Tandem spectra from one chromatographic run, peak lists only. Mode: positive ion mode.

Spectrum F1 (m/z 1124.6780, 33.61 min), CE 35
994.598  8%;
995.589  8%;
1037.617  5%;
1038.591  7%;
1065.586  90%;
1066.586  100%;
1067.652  6%;
1096.573  4%;
1105.593  21%;
1106.599  28%

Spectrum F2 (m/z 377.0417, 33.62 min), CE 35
308.103  50%;
309.037  100%

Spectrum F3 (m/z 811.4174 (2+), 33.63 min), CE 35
666.131  20%;
680.048  70%;
680.975  12%;
722.599  18%;
736.552  100%;
737.421  15%;
788.120  16%;
1065.411  10%;
1164.467  20%;
1165.516  12%

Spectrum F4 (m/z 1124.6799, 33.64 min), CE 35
863.442  3%;
994.517  9%;
995.516  8%;
1037.569  6%;
1038.561  5%;
1065.552  100%;
1066.573  89%;
1067.597  3%;
1105.597  25%;
1106.589  26%

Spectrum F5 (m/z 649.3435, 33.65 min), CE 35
190.220  17%;
202.188  21%;
244.987  28%;
360.069  19%;
418.374  23%;
492.303  36%;
605.194  68%;
622.214  93%;
631.397  100%

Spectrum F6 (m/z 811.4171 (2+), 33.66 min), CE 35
665.752  14%;
666.522  16%;
679.981  69%;
680.861  13%;
723.022  12%;
736.556  100%;
737.441  14%;
1164.456  19%;
1165.453  14%;
1221.509  10%

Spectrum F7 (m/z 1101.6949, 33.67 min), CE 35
339.102  5%;
485.287  16%;
486.268  6%;
514.245  7%;
607.208  11%;
647.202  27%;
665.269  100%;
892.366  5%;
1043.414  19%;
1083.517  20%

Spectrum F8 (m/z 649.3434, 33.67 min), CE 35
467.043  28%;
513.531  36%;
528.352  34%;
555.197  67%;
557.562  35%;
565.809  100%;
586.869  60%;
589.197  34%;
607.946  56%;
621.924  70%

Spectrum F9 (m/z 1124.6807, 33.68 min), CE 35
995.603  8%;
1038.661  5%;
1065.695  30%;
1066.590  100%;
1067.548  6%;
1105.751  5%;
1106.583  25%

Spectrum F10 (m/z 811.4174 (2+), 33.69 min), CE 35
666.132  18%;
680.174  65%;
680.976  14%;
722.721  20%;
736.649  100%;
737.446  18%;
788.183  17%;
1164.632  13%;
1165.491  16%;
1222.518  10%

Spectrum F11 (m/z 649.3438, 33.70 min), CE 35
225.770  48%;
394.775  25%;
423.952  53%;
512.461  57%;
585.273  86%;
599.533  47%;
613.260  70%;
613.940  34%;
620.964  100%;
631.136  21%

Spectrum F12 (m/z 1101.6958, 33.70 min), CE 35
339.211  7%;
485.283  15%;
486.209  11%;
504.232  5%;
607.245  10%;
647.377  25%;
665.203  100%;
892.253  6%;
1043.368  18%;
1083.531  23%

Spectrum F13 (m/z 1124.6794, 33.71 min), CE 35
864.495  4%;
994.517  5%;
995.533  8%;
1038.558  6%;
1065.557  42%;
1066.548  100%;
1067.519  4%;
1096.654  3%;
1105.754  11%;
1106.658  25%

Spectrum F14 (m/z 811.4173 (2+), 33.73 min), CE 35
665.785  12%;
666.521  14%;
680.040  65%;
681.018  11%;
723.045  11%;
736.581  100%;
737.431  14%;
788.084  14%;
1164.456  21%;
1165.483  13%

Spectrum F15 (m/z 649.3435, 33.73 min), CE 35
291.363  68%;
297.096  58%;
309.210  63%;
403.215  44%;
456.152  49%;
482.076  63%;
588.835  66%;
595.176  58%;
599.275  67%;
631.434  100%

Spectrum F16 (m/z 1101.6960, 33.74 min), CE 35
485.262  17%;
486.262  10%;
514.156  6%;
607.234  10%;
647.244  27%;
665.261  100%;
892.270  6%;
970.357  5%;
1043.357  17%;
1083.598  18%

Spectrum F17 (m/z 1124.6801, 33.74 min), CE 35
863.449  4%;
994.526  9%;
995.548  8%;
1037.530  6%;
1038.553  5%;
1065.543  89%;
1066.533  100%;
1067.652  5%;
1105.583  22%;
1106.589  26%

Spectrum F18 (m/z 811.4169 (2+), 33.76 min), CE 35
666.252  28%;
679.709  30%;
680.437  79%;
722.985  19%;
736.244  44%;
736.989  100%;
788.173  16%;
1164.505  22%;
1165.461  29%;
1222.470  12%

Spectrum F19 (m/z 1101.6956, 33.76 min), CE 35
339.114  7%;
485.232  12%;
486.250  6%;
504.204  6%;
607.262  12%;
647.288  30%;
665.200  100%;
891.328  6%;
1043.417  21%;
1083.535  23%

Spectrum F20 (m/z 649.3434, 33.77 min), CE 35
199.160  22%;
437.421  10%;
480.024  18%;
542.321  34%;
590.501  9%;
594.266  30%;
602.472  17%;
631.439  41%;
634.529  100%

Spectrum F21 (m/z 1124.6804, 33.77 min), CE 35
994.449  3%;
995.499  9%;
1038.601  6%;
1065.485  25%;
1066.541  100%;
1067.657  6%;
1096.515  5%;
1105.772  6%;
1106.580  25%

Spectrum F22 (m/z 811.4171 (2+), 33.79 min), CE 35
666.022  33%;
680.059  100%;
680.987  19%;
722.626  26%;
736.347  68%;
736.998  91%;
788.409  17%;
1164.426  26%;
1165.465  18%;
1221.523  12%

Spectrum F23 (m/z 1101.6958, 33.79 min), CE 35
339.168  7%;
485.296  13%;
486.307  7%;
504.266  5%;
607.200  9%;
647.245  29%;
665.252  100%;
892.292  8%;
1043.374  22%;
1083.489  26%

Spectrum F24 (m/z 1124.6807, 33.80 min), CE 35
863.436  4%;
994.583  7%;
995.542  9%;
1037.577  5%;
1038.554  7%;
1065.608  94%;
1066.569  100%;
1067.473  5%;
1105.558  23%;
1106.594  24%

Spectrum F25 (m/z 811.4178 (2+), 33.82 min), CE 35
666.049  33%;
680.032  100%;
681.017  16%;
723.011  20%;
736.267  67%;
736.939  89%;
788.480  16%;
1164.497  31%;
1165.479  22%;
1221.496  16%

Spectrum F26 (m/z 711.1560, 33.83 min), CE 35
260.177  4%;
344.107  11%;
353.064  7%;
359.052  100%

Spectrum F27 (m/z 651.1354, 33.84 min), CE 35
314.079  11%;
329.051  100%

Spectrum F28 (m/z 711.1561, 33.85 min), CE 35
260.102  4%;
343.956  13%;
353.043  7%;
359.066  100%

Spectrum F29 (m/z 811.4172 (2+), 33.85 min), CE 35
666.521  20%;
680.141  73%;
680.974  14%;
722.777  18%;
736.672  100%;
737.510  23%;
788.196  20%;
1164.498  21%;
1165.533  22%;
1222.421  13%

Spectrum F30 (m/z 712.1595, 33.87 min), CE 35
260.093  4%;
344.068  12%;
352.986  8%;
359.123  100%;
360.185  19%

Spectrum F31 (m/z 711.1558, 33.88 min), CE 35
260.119  4%;
344.173  14%;
353.133  7%;
359.079  100%

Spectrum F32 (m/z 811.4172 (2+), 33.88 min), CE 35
666.052  22%;
679.738  30%;
680.358  34%;
680.984  14%;
722.613  17%;
736.561  100%;
737.442  17%;
788.049  15%;
1164.496  20%;
1165.542  17%

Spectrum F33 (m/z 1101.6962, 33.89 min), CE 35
339.193  5%;
485.190  21%;
486.117  10%;
504.249  5%;
607.405  9%;
647.256  31%;
665.241  100%;
970.319  5%;
1043.380  20%;
1083.608  27%

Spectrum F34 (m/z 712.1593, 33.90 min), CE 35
260.079  4%;
344.111  11%;
345.185  5%;
353.045  9%;
359.122  100%;
360.161  39%

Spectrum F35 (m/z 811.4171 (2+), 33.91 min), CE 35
666.128  24%;
680.090  73%;
681.022  11%;
722.635  18%;
736.602  100%;
737.444  17%;
787.867  10%;
1164.493  19%;
1165.426  16%;
1222.505  11%

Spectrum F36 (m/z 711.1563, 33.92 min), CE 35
260.084  5%;
344.147  13%;
353.018  8%;
359.092  100%

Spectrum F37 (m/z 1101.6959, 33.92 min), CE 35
485.231  11%;
486.182  9%;
504.317  5%;
607.354  13%;
632.284  5%;
647.228  30%;
665.147  100%;
891.288  5%;
1043.299  26%;
1083.485  23%

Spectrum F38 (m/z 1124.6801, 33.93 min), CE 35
864.459  4%;
994.530  6%;
995.556  9%;
1038.566  6%;
1065.692  73%;
1066.624  100%;
1067.549  6%;
1096.632  4%;
1105.577  14%;
1106.575  30%

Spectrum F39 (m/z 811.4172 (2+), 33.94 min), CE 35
666.059  27%;
680.020  71%;
680.976  15%;
722.260  11%;
722.990  14%;
736.554  100%;
737.446  15%;
1164.541  23%;
1165.549  16%;
1221.464  11%

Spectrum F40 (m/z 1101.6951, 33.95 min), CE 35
339.196  6%;
485.344  16%;
486.322  7%;
504.281  6%;
607.275  14%;
647.190  27%;
665.218  100%;
891.444  5%;
1043.269  17%;
1083.513  21%

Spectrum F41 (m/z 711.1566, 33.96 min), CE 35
260.029  4%;
344.108  12%;
353.101  8%;
359.079  100%

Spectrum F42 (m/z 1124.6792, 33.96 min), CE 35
994.510  4%;
995.532  8%;
1037.697  4%;
1038.668  5%;
1065.587  62%;
1066.583  100%;
1067.618  6%;
1096.725  4%;
1105.599  13%;
1106.614  25%

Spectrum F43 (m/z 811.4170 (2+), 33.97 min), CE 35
666.055  20%;
679.778  32%;
680.493  40%;
722.695  18%;
736.562  100%;
737.347  20%;
788.078  17%;
1164.461  19%;
1165.460  13%;
1221.556  9%

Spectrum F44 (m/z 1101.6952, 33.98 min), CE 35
485.250  14%;
486.277  7%;
504.287  6%;
607.314  13%;
647.286  24%;
665.180  100%;
891.364  5%;
892.401  7%;
1043.315  20%;
1083.594  21%

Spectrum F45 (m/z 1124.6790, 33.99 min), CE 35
864.472  5%;
994.632  4%;
995.594  9%;
1038.595  8%;
1065.641  43%;
1066.574  100%;
1067.578  8%;
1096.565  3%;
1105.639  9%;
1106.610  30%

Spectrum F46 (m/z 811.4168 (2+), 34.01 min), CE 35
666.046  34%;
680.091  100%;
680.940  16%;
722.647  24%;
736.368  67%;
736.983  92%;
788.516  13%;
1164.448  26%;
1165.454  21%;
1221.471  15%

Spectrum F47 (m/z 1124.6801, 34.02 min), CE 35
994.551  4%;
995.643  7%;
1038.593  6%;
1065.564  35%;
1066.578  100%;
1067.747  4%;
1105.496  8%;
1106.584  26%

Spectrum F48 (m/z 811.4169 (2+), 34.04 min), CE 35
666.085  36%;
679.720  44%;
680.440  75%;
722.671  27%;
736.345  65%;
737.037  100%;
788.117  27%;
1164.497  22%;
1165.465  22%;
1221.484  14%

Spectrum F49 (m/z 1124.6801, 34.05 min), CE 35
864.511  4%;
994.505  4%;
995.557  9%;
1038.562  7%;
1065.788  47%;
1066.599  100%;
1067.632  8%;
1096.702  4%;
1105.808  8%;
1106.638  29%

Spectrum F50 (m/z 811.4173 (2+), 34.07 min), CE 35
666.476  14%;
680.008  64%;
680.914  12%;
723.001  12%;
736.585  100%;
737.451  14%;
787.992  15%;
1164.484  17%;
1165.534  13%;
1221.495  11%

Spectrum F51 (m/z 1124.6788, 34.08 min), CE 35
994.482  6%;
995.599  8%;
1037.540  3%;
1038.582  6%;
1065.571  63%;
1066.548  100%;
1067.582  5%;
1096.593  3%;
1105.578  14%;
1106.592  26%

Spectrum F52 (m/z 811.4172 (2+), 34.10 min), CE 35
665.780  10%;
666.497  17%;
680.064  60%;
680.923  18%;
722.691  16%;
736.634  100%;
737.442  19%;
788.539  13%;
1164.502  17%;
1165.396  17%

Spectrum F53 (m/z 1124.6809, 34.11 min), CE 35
863.411  4%;
994.496  10%;
995.554  9%;
1037.597  5%;
1038.601  6%;
1065.593  100%;
1066.575  100%;
1067.512  5%;
1105.583  25%;
1106.582  27%

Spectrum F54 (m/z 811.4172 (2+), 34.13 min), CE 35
666.059  39%;
679.724  55%;
680.495  73%;
722.658  28%;
736.315  88%;
736.969  100%;
788.520  19%;
1164.462  32%;
1165.490  26%;
1221.505  16%

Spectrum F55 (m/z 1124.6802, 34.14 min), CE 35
863.442  5%;
994.573  8%;
995.574  8%;
1037.694  5%;
1038.630  4%;
1065.584  85%;
1066.568  100%;
1067.638  7%;
1105.561  19%;
1106.547  29%

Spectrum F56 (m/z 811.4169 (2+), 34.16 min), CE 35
666.120  31%;
679.727  36%;
680.463  68%;
722.681  28%;
736.252  59%;
736.961  100%;
788.098  20%;
1164.497  22%;
1165.564  24%;
1222.418  17%

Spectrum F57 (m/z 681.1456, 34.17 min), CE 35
260.099  3%;
314.084  16%;
329.055  100%;
352.987  3%

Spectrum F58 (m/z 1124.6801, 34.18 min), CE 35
864.436  3%;
994.543  6%;
995.517  7%;
1037.498  3%;
1038.531  6%;
1065.593  60%;
1066.580  100%;
1067.629  5%;
1105.579  12%;
1106.565  26%

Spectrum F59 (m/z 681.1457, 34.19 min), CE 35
260.039  3%;
314.174  17%;
329.110  100%

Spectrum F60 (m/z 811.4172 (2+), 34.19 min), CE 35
666.104  23%;
680.061  79%;
680.962  17%;
722.656  18%;
736.606  100%;
737.469  21%;
1065.335  9%;
1164.500  18%;
1165.501  18%;
1222.502  12%

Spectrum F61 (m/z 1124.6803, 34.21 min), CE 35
864.536  3%;
994.511  7%;
995.508  7%;
1037.557  5%;
1038.577  7%;
1065.565  81%;
1066.556  100%;
1067.652  5%;
1105.586  18%;
1106.630  26%

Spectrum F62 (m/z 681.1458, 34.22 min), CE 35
260.179  3%;
314.109  16%;
329.026  100%;
352.979  3%

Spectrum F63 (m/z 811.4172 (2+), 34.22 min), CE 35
666.488  12%;
679.763  33%;
680.482  41%;
722.706  18%;
736.576  100%;
737.450  17%;
788.104  15%;
1164.497  20%;
1165.509  13%;
1221.491  11%

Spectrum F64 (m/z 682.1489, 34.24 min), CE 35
260.093  4%;
314.130  17%;
315.129  6%;
329.067  100%;
330.031  37%;
353.032  4%

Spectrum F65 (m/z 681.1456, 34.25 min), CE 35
260.104  4%;
314.110  16%;
329.016  100%;
353.101  3%

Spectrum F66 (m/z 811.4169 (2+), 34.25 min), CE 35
666.534  16%;
680.017  66%;
680.937  13%;
722.369  10%;
723.038  11%;
736.567  100%;
737.424  13%;
788.073  15%;
1164.478  22%;
1165.492  14%

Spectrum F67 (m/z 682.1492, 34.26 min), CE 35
260.079  3%;
314.106  17%;
315.205  5%;
329.142  100%;
330.084  33%;
353.072  4%

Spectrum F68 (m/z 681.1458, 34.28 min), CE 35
260.139  4%;
314.124  16%;
329.071  100%;
353.083  4%

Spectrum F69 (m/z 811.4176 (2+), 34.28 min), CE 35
666.001  35%;
680.034  100%;
680.993  31%;
722.609  32%;
736.230  71%;
736.834  86%;
737.457  27%;
788.156  26%;
1164.457  27%;
1165.433  27%

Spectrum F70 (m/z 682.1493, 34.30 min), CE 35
260.097  4%;
314.069  17%;
315.051  9%;
329.071  100%;
330.066  54%;
352.961  4%

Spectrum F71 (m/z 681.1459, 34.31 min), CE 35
314.062  16%;
329.103  100%;
353.020  3%

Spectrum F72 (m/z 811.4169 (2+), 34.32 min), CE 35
666.068  34%;
679.734  52%;
680.493  74%;
722.634  24%;
736.221  71%;
736.971  100%;
788.351  16%;
1164.497  32%;
1165.487  21%;
1221.391  18%

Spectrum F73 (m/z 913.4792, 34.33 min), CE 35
562.551  28%;
593.007  43%;
608.593  21%;
692.831  20%;
709.023  21%;
784.284  27%;
824.721  48%;
844.643  100%;
854.769  20%;
875.168  41%

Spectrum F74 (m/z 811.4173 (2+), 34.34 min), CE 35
666.060  22%;
680.079  71%;
680.834  14%;
722.563  19%;
736.565  100%;
737.487  23%;
788.241  20%;
1164.489  19%;
1165.483  15%;
1221.472  12%

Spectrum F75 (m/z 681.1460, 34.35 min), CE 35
260.192  3%;
314.106  16%;
329.053  100%;
353.064  3%

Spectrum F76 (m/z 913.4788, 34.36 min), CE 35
627.471  35%;
717.219  25%;
783.762  16%;
790.826  88%;
851.163  14%;
876.863  100%;
885.425  24%

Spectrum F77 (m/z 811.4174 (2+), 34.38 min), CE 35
666.106  24%;
680.083  75%;
680.976  14%;
723.000  12%;
736.595  100%;
737.420  18%;
788.068  17%;
1164.487  18%;
1165.456  15%;
1221.440  11%

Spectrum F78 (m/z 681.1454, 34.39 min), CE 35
260.155  4%;
314.172  18%;
329.051  100%;
353.024  4%

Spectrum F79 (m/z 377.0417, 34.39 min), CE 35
307.992  51%;
309.077  100%

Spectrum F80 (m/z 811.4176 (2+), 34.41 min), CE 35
665.821  20%;
666.496  24%;
679.746  54%;
680.467  76%;
736.270  89%;
736.971  100%;
788.136  25%;
1164.513  37%;
1165.501  23%;
1221.470  18%

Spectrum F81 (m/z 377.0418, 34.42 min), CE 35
307.954  53%;
308.990  100%

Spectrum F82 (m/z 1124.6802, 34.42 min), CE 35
864.504  4%;
995.583  8%;
1038.561  6%;
1065.487  19%;
1066.552  100%;
1067.565  7%;
1096.487  3%;
1105.508  4%;
1106.597  25%

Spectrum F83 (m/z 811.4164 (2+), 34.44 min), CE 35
666.062  22%;
680.026  76%;
680.886  14%;
723.096  15%;
736.526  100%;
737.403  21%;
788.505  12%;
1164.479  21%;
1165.457  15%;
1221.427  11%

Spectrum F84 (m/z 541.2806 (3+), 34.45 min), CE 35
491.421  18%;
498.044  6%;
509.793  12%;
525.866  7%;
583.012  5%;
680.112  13%;
736.418  60%;
737.063  100%

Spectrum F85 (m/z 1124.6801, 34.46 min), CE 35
994.488  4%;
995.514  7%;
1038.589  7%;
1065.633  46%;
1066.585  100%;
1067.616  6%;
1096.689  4%;
1105.561  8%;
1106.562  28%

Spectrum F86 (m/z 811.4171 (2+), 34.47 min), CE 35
666.057  24%;
680.041  62%;
680.947  11%;
722.636  16%;
736.594  100%;
737.531  16%;
788.547  10%;
1065.455  9%;
1164.458  20%;
1165.407  13%

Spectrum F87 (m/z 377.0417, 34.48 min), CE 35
307.983  50%;
309.074  100%

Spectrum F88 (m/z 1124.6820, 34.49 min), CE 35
864.487  4%;
994.521  7%;
995.522  9%;
1038.593  6%;
1065.527  70%;
1066.541  100%;
1067.626  5%;
1096.643  4%;
1105.608  17%;
1106.601  29%

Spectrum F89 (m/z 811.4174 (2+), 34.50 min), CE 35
666.035  35%;
679.767  53%;
680.491  60%;
722.748  28%;
736.248  74%;
737.007  100%;
788.088  21%;
1164.476  27%;
1165.437  21%;
1221.507  16%

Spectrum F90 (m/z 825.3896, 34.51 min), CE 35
425.433  47%;
453.014  34%;
636.946  43%;
695.493  100%;
713.911  38%;
725.560  100%;
736.971  32%;
751.007  78%;
751.835  72%;
810.439  56%

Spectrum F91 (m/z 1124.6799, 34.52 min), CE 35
864.475  3%;
995.546  8%;
1038.530  6%;
1065.590  23%;
1066.580  100%;
1067.601  7%;
1096.618  5%;
1105.700  5%;
1106.605  24%

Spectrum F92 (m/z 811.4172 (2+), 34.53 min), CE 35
666.024  27%;
680.037  88%;
680.976  23%;
722.585  21%;
736.259  64%;
736.936  100%;
788.158  20%;
1164.439  25%;
1165.424  23%;
1222.512  13%

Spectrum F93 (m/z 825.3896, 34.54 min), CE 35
487.071  54%;
559.175  100%;
644.384  39%;
693.781  68%;
731.026  35%;
750.364  72%;
781.578  24%;
784.885  41%;
810.455  28%;
811.189  34%

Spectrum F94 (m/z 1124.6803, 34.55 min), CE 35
994.526  5%;
995.510  8%;
1037.551  4%;
1038.561  7%;
1065.515  60%;
1066.555  100%;
1067.509  7%;
1096.653  4%;
1105.585  14%;
1106.582  25%

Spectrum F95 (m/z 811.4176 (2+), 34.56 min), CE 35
665.776  12%;
666.570  16%;
680.096  71%;
680.951  10%;
722.535  19%;
736.536  100%;
737.437  21%;
788.003  17%;
1164.490  23%;
1165.491  13%

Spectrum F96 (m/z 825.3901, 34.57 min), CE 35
455.310  29%;
609.267  62%;
680.797  25%;
683.381  53%;
687.315  61%;
731.420  30%;
750.760  45%;
789.154  34%;
807.182  100%;
811.210  30%

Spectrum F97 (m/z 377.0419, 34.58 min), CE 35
307.958  66%;
309.033  100%

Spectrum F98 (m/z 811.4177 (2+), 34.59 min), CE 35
666.487  16%;
680.074  67%;
680.977  11%;
722.646  17%;
736.586  100%;
737.397  13%;
788.095  14%;
1164.451  21%;
1165.478  15%;
1221.492  10%

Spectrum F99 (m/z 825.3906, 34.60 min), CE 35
336.233  61%;
598.208  41%;
672.292  100%;
687.395  46%;
693.972  88%;
750.417  67%;
751.351  39%;
752.247  60%;
781.747  99%;
809.591  41%

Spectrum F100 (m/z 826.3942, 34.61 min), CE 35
681.395  53%;
682.060  30%;
695.721  59%;
696.367  66%;
738.363  47%;
752.177  100%;
752.895  85%;
781.289  28%;
804.446  28%;
809.104  40%

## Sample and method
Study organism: Spinacia oleracea
Mass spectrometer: LTQ-FT (Thermo Fisher Scientific)
This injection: treatment: no film; cultivar: Wasesaradaakari; tissue: leaf
Repository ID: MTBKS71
